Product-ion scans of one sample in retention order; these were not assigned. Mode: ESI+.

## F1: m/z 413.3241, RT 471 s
strong (>30%): 413.3233
medium (5-30%): 209.0761 411.2023
weak (<5%): 411.3107

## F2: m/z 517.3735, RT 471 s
strong (>30%): 517.3711
medium (5-30%): 515.3561
weak (<5%): 253.1112 515.3987

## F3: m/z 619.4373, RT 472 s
strong (>30%): 619.4402
medium (5-30%): 268.2653 394.4093 415.9648 540.0027 558.0226 617.4158
weak (<5%): 181.0823 477.9852 616.4843

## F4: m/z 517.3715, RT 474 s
strong (>30%): 517.3710
medium (5-30%): 515.3494
weak (<5%): 180.0695 197.0774 515.4420

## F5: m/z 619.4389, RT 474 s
strong (>30%): 619.4377
medium (5-30%): 299.3021 393.9725 477.9988 540.0085 617.4036
weak (<5%): 558.0109 617.4661

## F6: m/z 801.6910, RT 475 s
strong (>30%): 801.6965
medium (5-30%): 181.0850
weak (<5%): 489.3922

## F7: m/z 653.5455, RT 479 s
strong (>30%): 385.3040
medium (5-30%): 313.2090 386.3099 653.5473
weak (<5%): 310.3100 328.3235 329.3254 650.4581

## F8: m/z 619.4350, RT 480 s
strong (>30%): 619.4401
medium (5-30%): 255.1178 268.2634 269.2662 299.3064 394.4034 415.9652 477.9931 540.0091 558.0215

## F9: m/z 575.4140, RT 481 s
strong (>30%): 575.4122
medium (5-30%): 573.3961
weak (<5%): 572.4905

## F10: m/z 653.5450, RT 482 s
strong (>30%): 385.3070
medium (5-30%): 313.2099 386.3083 653.5479
weak (<5%): 310.3069 650.4466 651.4493

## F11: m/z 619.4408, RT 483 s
strong (>30%): 619.4418
medium (5-30%): 269.2691 280.2612 299.3074 394.4026 411.4332 455.9826 475.9865 539.9994 617.4186

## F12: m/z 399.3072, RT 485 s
strong (>30%): 399.3077
weak (<5%): 397.2856

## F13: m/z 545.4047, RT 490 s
strong (>30%): 545.4048

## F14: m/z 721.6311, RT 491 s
strong (>30%): 721.6329
medium (5-30%): 385.3044 653.5489
weak (<5%): 221.1122 265.1043 654.5499 663.4720 685.4519 718.6056

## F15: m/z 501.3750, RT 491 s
strong (>30%): 501.3780
medium (5-30%): 181.0842 499.2737

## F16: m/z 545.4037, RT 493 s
strong (>30%): 545.4035
medium (5-30%): 543.3885
weak (<5%): 487.3726

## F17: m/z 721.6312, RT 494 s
strong (>30%): 721.6346
medium (5-30%): 385.3067 653.5485
weak (<5%): 313.2061 365.1908 377.1890 386.3075 654.5486 718.5988 719.4929

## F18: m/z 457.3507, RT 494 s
strong (>30%): 457.3501
medium (5-30%): 195.0991 209.0751 249.1048
weak (<5%): 267.1450 455.3304

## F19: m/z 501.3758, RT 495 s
strong (>30%): 501.3758
medium (5-30%): 499.3668
weak (<5%): 179.0716 253.0980

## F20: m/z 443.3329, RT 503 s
strong (>30%): 443.3343
weak (<5%): 179.0670 441.3074

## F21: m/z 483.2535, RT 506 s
strong (>30%): 195.1012 481.2688

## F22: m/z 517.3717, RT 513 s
strong (>30%): 517.3708
medium (5-30%): 515.3530

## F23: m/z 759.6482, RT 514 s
strong (>30%): 759.6460
medium (5-30%): 603.5253 604.5395 617.5485
weak (<5%): 757.3594

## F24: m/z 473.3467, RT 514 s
strong (>30%): 473.3460
medium (5-30%): 305.1652 471.3303

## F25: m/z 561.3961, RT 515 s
strong (>30%): 561.3967
medium (5-30%): 559.3840
weak (<5%): 279.1534

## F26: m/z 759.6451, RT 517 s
strong (>30%): 759.6453
medium (5-30%): 603.5312 617.5543 618.5442
weak (<5%): 181.0813 697.6479

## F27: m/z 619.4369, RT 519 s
strong (>30%): 619.4391
medium (5-30%): 181.0820 282.2828 617.4210 617.5468
weak (<5%): 197.0818 363.1857 540.0046 617.3634

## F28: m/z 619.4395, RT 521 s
strong (>30%): 619.4365
medium (5-30%): 265.2502 282.2775 323.1463 540.0016 617.4003 617.5422

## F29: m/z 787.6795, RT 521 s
strong (>30%): 787.6826
medium (5-30%): 475.3737

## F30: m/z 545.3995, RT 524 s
strong (>30%): 545.4000
weak (<5%): 543.3943

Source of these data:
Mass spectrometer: maXis
Study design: Synthetic mixtures of acyl esters were made by esterification with fatty acids of different chain lengths and analysed by LC-MS/MS to create reference MS/MS spectra. These spectra support reverse metabolomics searches of public data. No biological comparison is designed.
Sample: run type: standard; method: LC-MS/MS, maXis Q-ToF, positive mode; material: synthetic acyl ester mixture with fatty acid C23:0
Data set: Synthetic mixtures of acyl esters
Accession: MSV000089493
